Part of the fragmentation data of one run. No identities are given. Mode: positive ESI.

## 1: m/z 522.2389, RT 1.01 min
high (>33%): 449.149 393.085. mid (8-33%): 522.237 505.216 337.025. low (<8%): 260.992.

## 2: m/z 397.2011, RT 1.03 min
high (>33%): 119.085 397.202 337.204. mid (8-33%): 263.128 216.951 149.020 256.962 355.216 135.077 95.050. low (<8%): 150.024 133.065 101.063 380.217 83.046 159.120 59.065 85.032.

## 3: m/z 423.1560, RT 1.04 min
high (>33%): 423.156. mid (8-33%): 406.161 350.104. low (<8%): 346.024 349.095 175.016 195.034 363.125 242.986 408.287 294.035 379.217 294.051 293.045 144.103 363.117 293.027 125.110.

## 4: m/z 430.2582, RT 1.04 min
high (>33%): 133.065 251.128 430.257 413.198. mid (8-33%): 279.123 385.197 413.294. low (<8%): 119.083 413.336 301.157 385.219 225.188.

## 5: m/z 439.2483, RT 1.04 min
high (>33%): 119.085 261.111 439.249 422.352 133.065 385.308 240.147. mid (8-33%): 421.336 353.245 403.344 368.302 214.963 59.063 403.306 386.308 211.119 337.202 165.160.

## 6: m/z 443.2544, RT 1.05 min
high (>33%): 443.255. mid (8-33%): 59.064 264.132 389.335 263.125. low (<8%): 119.086 398.202 398.210 120.090 426.309 426.327 116.967 305.233 357.010 264.148 408.314 135.084 133.065.

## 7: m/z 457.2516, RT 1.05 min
high (>33%): 457.254. mid (8-33%): 59.063 337.202 161.132 440.271. low (<8%): 133.101 119.088 397.222 314.978 355.216 230.255 440.239 404.328 135.086 198.991 195.041 337.220 375.173.

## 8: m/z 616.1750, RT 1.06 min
high (>33%): 616.175. mid (8-33%): 557.160. low (<8%): 459.278 599.442 177.111 133.087 498.136 543.161 498.154 230.248 89.063 556.298.

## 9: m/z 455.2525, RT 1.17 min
high (>33%): 455.255 59.063. low (<8%): 195.030 401.332 274.951 384.337.

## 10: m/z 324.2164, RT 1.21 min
high (>33%): 149.024 279.158 307.225 205.088 279.095. mid (8-33%): 289.191 115.080 195.102 173.125. low (<8%): 57.072 306.257 223.098 97.062 87.041 193.149 81.073 115.072 143.080.

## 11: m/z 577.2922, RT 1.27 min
high (>33%): 577.290. mid (8-33%): 195.034 59.063. low (<8%): 419.177 519.326 560.375 559.407 104.106 519.242 517.194 560.258 515.318 259.168 456.207 413.258 116.975 541.400 473.126.

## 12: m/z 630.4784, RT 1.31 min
high (>33%): 630.475. mid (8-33%): 459.281 613.450. low (<8%): 572.331 133.088 177.113 89.062 184.075 570.285 279.233 613.405 221.137 415.252 518.737 613.242 557.164 219.126 309.189.

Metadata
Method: positive mode
Run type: pooled QC
Data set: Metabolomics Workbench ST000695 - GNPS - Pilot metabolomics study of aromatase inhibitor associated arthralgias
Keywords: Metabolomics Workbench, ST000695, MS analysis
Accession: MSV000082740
